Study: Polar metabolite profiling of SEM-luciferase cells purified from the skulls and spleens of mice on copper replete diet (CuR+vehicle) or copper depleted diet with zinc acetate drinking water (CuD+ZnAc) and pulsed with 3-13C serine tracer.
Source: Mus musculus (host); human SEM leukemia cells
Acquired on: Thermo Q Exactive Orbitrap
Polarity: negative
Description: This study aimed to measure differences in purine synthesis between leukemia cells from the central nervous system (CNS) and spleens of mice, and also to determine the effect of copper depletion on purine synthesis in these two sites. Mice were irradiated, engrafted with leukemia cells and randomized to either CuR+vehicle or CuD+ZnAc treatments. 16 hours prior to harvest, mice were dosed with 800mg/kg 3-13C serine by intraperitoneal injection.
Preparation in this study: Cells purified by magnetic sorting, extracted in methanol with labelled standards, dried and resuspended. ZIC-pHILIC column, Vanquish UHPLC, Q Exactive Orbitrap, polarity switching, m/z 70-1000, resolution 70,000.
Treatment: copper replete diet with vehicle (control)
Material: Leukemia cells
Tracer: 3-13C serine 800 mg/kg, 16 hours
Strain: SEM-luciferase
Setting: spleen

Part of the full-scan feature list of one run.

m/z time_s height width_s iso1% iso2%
125.002 418 3.1e5 52 - -
305.033 418 2.3e5 6 - -
80.965 419 1.8e6 54 - -
157.012 419 1.2e6 18 - -
249.043 419 7.9e5 22 - -
503.006 419 6.1e5 16 - -
108.000 419 5.3e5 30 - -
299.063 419 5.1e5 14 - -
183.013 419 4.5e5 70 - -
279.038 419 3.8e5 15 - -
114.476 419 3.6e5 17 - -
108.004 419 3.6e5 56 - -
125.007 419 3.4e5 32 - -
194.992 419 2.7e5 16 - -
341.197 419 2.7e5 13 - -
142.963 420 3.8e5 20 - -
315.034 420 3.7e5 24 - -
138.986 421 4.4e6 15 - -
135.025 421 1.5e6 30 - -
509.019 421 4.2e5 22 - -
226.040 421 3.8e5 23 - -
279.070 421 3.5e5 22 - -
354.058 421 3.3e5 28 - -
117.020 422 2.2e6 123 - -
135.026 422 1.0e6 25 - -
353.037 422 4.7e5 36 - -
307.067 422 4.3e5 22 - -
313.165 422 4.2e5 68 - -
293.069 422 3.7e5 20 - -
117.075 422 3.1e5 10 - -
467.086 422 2.9e5 30 - -
376.051 422 2.8e5 16 - -
241.218 422 2.2e5 9 - -
128.983 423 8.0e5 26 - -
96.978 423 5.1e5 46 - -
156.002 423 4.4e5 38 - -
136.994 423 3.8e5 12 - -
790.942 423 2.7e5 9 - -
114.056 424 3.9e6 9 - -
166.055 424 1.3e6 20 - -
141.020 424 7.1e5 20 - -
198.986 424 5.4e5 23 - -
328.061 424 4.9e5 33 - -
200.986 424 4.4e5 39 - -
145.051 424 4.1e5 8 - -
394.988 424 3.9e5 10 - -
135.020 424 3.4e5 7 - -
379.089 424 2.9e5 10 - -
353.054 426 2.6e6 36 - -
394.939 426 5.1e5 12 - -
416.948 426 3.5e5 17 - -
350.054 426 2.9e5 23 - -
100.988 426 2.8e5 40 - -
242.982 426 2.8e5 7 - -
362.055 427 6.4e5 41 - -
352.070 427 3.7e5 26 - -
333.045 427 2.3e5 9 - -
353.091 428 8.2e5 17 - -
199.025 428 3.1e5 15 - -
291.073 428 1.7e5 10 - -
325.096 429 5.6e5 18 - -
405.008 429 5.2e5 21 - -
318.097 429 4.9e5 16 - -
171.103 429 3.3e5 15 - -
256.096 429 2.7e5 9 - -
100.012 429 2.6e5 7 - -
275.047 430 4.6e5 22 - -
247.995 430 4.0e5 10 - -
197.980 430 3.8e5 7 - -
114.031 430 3.6e5 22 - -
154.015 431 2.9e6 18 - -
192.989 431 1.3e6 10 - -
136.004 431 7.0e5 13 - -
198.005 431 4.2e5 33 - -
146.083 431 4.1e5 15 - -
246.026 431 3.3e5 7 - -
396.971 433 9.9e5 6 - -
298.988 433 6.2e5 14 - -
341.976 433 5.1e5 20 - -
222.981 433 3.9e5 10 - -
296.989 434 1.2e6 13 - -
330.062 434 1.0e6 10 - -
220.984 434 9.2e5 16 - -
232.984 434 8.0e5 14 - -
343.053 434 4.1e5 13 - -
194.986 434 3.7e5 12 - -
549.970 434 2.7e5 6 - -
157.037 435 2.8e6 21 - -
288.998 435 1.8e6 20 - -
290.993 435 8.3e5 17 - -
391.069 435 4.5e5 23 - -
294.992 436 2.3e6 14 - -
213.982 436 2.3e6 78 - -
132.868 436 2.1e6 20 - -
217.049 436 1.8e6 18 - -
134.865 436 1.3e6 17 - -
421.077 436 1.1e6 16 - -
158.994 436 1.0e6 31 - -
303.003 436 9.9e5 16 - -
664.121 436 6.9e5 14 - -
347.956 436 3.9e5 9 - -
290.057 436 3.8e5 24 - -
161.027 436 3.0e5 5 - -
248.974 437 2.7e6 121 - -
310.051 437 1.2e6 14 - -
202.973 437 4.5e5 10 - -
304.999 437 3.3e5 9 - -
333.029 437 3.3e5 6 - -
185.010 438 9.6e5 23 - -
323.044 438 9.5e5 16 - -
134.895 438 3.3e5 11 - -
166.044 439 2.4e6 43 - -
219.046 439 7.0e5 22 - -
340.061 439 6.8e5 23 - -
357.069 439 5.3e5 17 - -
108.902 439 3.0e5 9 - -
341.074 441 1.1e6 11 - -
127.999 441 8.6e5 51 - -
366.972 441 4.5e5 24 - -
92.928 442 4.3e6 11 - -
175.017 442 3.1e6 8 - -
311.063 442 2.3e6 14 - -
175.014 442 1.5e6 11 - -
206.031 442 9.6e5 25 - -
319.032 442 9.2e5 41 - -
305.016 442 5.9e5 26 - -
311.053 442 3.8e5 9 - -
100.012 442 3.4e5 8 - -
94.925 443 2.7e6 23 - -
317.033 443 1.8e6 18 - -
318.052 443 1.5e6 21 - -
288.042 443 1.4e6 18 - -
246.058 443 1.3e6 26 - -
116.983 443 1.1e6 18 - -
135.036 443 1.0e6 13 - -
257.037 443 9.4e5 30 - -
305.033 443 6.9e5 14 - -
320.093 443 6.8e5 10 - -
346.047 443 6.8e5 13 - -
351.039 443 6.7e5 15 - -
197.982 443 5.2e5 14 - -
217.036 443 4.8e5 9 - -
250.029 443 4.4e5 21 - -
364.058 443 4.3e5 14 - -
189.004 444 1.3e6 61 - -
229.001 444 1.3e6 14 - -
329.033 444 9.5e5 22 - -
363.075 444 5.0e5 21 - -
335.028 444 4.4e5 15 - -
257.031 444 3.3e5 23 - -
132.031 444 3.2e5 25 - -
160.992 445 2.6e6 29 - -
278.999 445 2.3e6 13 - -
396.972 445 1.3e6 9 - -
168.837 445 1.1e6 11 - -
134.865 445 9.7e5 18 - -
227.016 445 4.0e5 14 - -
249.026 446 2.9e6 29 - -
368.056 446 8.0e5 17 - -
248.055 446 7.2e5 16 - -
211.987 446 6.5e5 13 - -
245.008 446 6.3e5 21 - -
91.717 446 5.0e5 24 - -
222.992 447 7.8e5 11 - -
300.040 447 7.6e5 7 - -
338.046 447 7.4e5 38 - -
267.073 447 5.5e5 7 - -
278.003 447 5.4e5 9 - -
316.037 447 3.9e5 21 - -
112.988 449 3.6e6 13 - -
179.057 449 2.3e6 11 - -
170.834 449 1.9e6 21 - -
347.044 449 1.9e6 17 - -
133.015 449 1.2e6 73 - -
172.831 449 9.7e5 11 - -
229.977 449 9.6e5 40 - -
201.022 449 9.3e5 14 - -
275.054 449 6.7e5 14 - -
216.000 449 5.2e5 9 - -
85.004 449 3.6e5 8 - -
219.051 450 3.1e6 32 - -
144.967 450 2.5e6 11 - -
217.030 450 2.1e6 24 - -
290.089 450 1.2e6 11 - -
313.034 450 7.8e5 14 - -
326.066 451 8.2e5 10 - -
200.021 451 7.6e5 26 - -
230.998 451 5.7e5 15 - -
318.097 451 5.0e5 9 - -
145.062 452 4.0e6 10 - -
189.089 452 7.3e5 21 - -
359.044 452 5.4e5 15 - -
100.012 452 4.5e5 8 - -
140.976 452 4.3e5 5 - -
145.001 453 2.2e6 6 - -
145.032 453 1.3e6 18 - -
144.995 453 1.2e6 14 - -
214.013 453 8.5e5 15 - -
92.928 454 2.4e6 21 - -
247.047 454 2.2e6 60 - -
